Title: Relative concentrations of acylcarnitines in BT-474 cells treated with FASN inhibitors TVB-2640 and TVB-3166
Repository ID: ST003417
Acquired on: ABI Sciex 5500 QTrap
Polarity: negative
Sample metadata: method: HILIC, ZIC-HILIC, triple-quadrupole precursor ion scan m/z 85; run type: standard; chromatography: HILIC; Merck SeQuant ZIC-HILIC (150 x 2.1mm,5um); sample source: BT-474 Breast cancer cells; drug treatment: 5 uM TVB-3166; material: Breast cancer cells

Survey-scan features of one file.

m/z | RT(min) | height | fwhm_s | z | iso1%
78.960 | 5.51 | 3.1e3 | 6 | - | -
408.011 | 5.51 | 2.0e3 | 12 | - | -
78.960 | 5.53 | 4.0e3 | 4 | - | -
78.960 | 5.54 | 6.0e2 | 5 | - | -
79.957 | 5.69 | 1.1e4 | 12 | - | -
78.960 | 5.77 | 1.4e3 | 3 | - | -
78.960 | 5.81 | 3.5e3 | 4 | - | -
78.960 | 5.81 | 1.3e3 | 16 | - | -
78.960 | 5.86 | 3.7e3 | 8 | - | -
79.957 | 5.90 | 4.2e3 | 5 | - | -
408.011 | 5.97 | 4.7e2 | 7 | - | -
78.960 | 5.99 | 1.6e3 | 7 | - | -
272.900 | 6.01 | 3.1e4 | 12 | - | -
78.960 | 6.08 | 1.9e3 | 9 | - | -
78.960 | 6.10 | 3.2e3 | 4 | - | -
78.960 | 6.22 | 4.3e4 | 4 | - | -
102.056 | 6.26 | 3.5e6 | 13 | - | -
128.035 | 6.26 | 1.0e6 | 13 | - | -
78.960 | 6.26 | 5.7e4 | 4 | - | -
408.011 | 6.28 | 2.0e4 | 13 | - | -
88.040 | 6.30 | 2.3e6 | 6 | - | -
78.960 | 6.30 | 5.2e4 | 3 | - | -
88.040 | 6.34 | 2.5e6 | 11 | - | -
78.960 | 6.34 | 4.3e4 | 4 | - | -
79.957 | 6.36 | 7.1e6 | 14 | - | -
88.040 | 6.52 | 1.2e6 | 11 | - | -
115.004 | 6.58 | 2.8e5 | 11 | - | -
78.960 | 6.61 | 1.7e3 | 4 | - | -
272.900 | 6.71 | 9.4e2 | 5 | - | -
120.012 | 6.75 | 1.6e4 | 63 | - | -
73.033 | 6.79 | 5.2e4 | 13 | - | -
99.009 | 6.79 | 7.5e3 | 13 | - | -
78.960 | 6.81 | 2.0e3 | 8 | - | -
78.960 | 6.87 | 2.4e3 | 5 | - | -
128.035 | 6.99 | 4.3e3 | 8 | - | -
115.004 | 7.04 | 2.1e4 | 3 | - | -
102.056 | 7.08 | 2.2e4 | 14 | - | -
78.960 | 7.08 | 8.8e2 | 8 | - | -
115.004 | 7.20 | 2.7e4 | 5 | - | -
74.007 | 7.28 | 3.0e3 | 6 | - | -
78.960 | 7.30 | 1.5e3 | 7 | - | -
115.004 | 7.40 | 1.6e6 | 8 | - | -
71.014 | 7.40 | 5.6e5 | 13 | - | -
71.014 | 7.42 | 1.2e5 | 13 | - | -
78.960 | 7.46 | 2.4e3 | 14 | - | -
408.011 | 7.55 | 4.2e2 | 10 | - | -
120.012 | 7.57 | 3.4e3 | 6 | - | -
88.040 | 7.73 | 1.7e4 | 23 | - | -
74.007 | 7.80 | 7.1e2 | 18 | - | -
408.011 | 7.91 | 7.9e2 | 10 | - | -
426.020 | 7.93 | 4.3e2 | 11 | - | -
99.009 | 7.95 | 2.9e3 | 19 | - | -
111.009 | 8.61 | 1.7e6 | 20 | - | -
78.960 | 8.65 | 1.1e3 | 5 | - | -
173.009 | 8.67 | 1.4e5 | 20 | - | -
78.960 | 8.80 | 1.3e3 | 6 | - | -
78.960 | 9.13 | 1.2e3 | 3 | - | -
78.960 | 9.31 | 8.4e2 | 8 | - | -
78.960 | 9.66 | 4.7e2 | 13 | - | -
131.083 | 13.10 | 6.7e5 | 18 | - | -
156.078 | 13.10 | 4.1e4 | 19 | - | -
173.009 | 16.31 | 7.0e3 | 28 | - | -
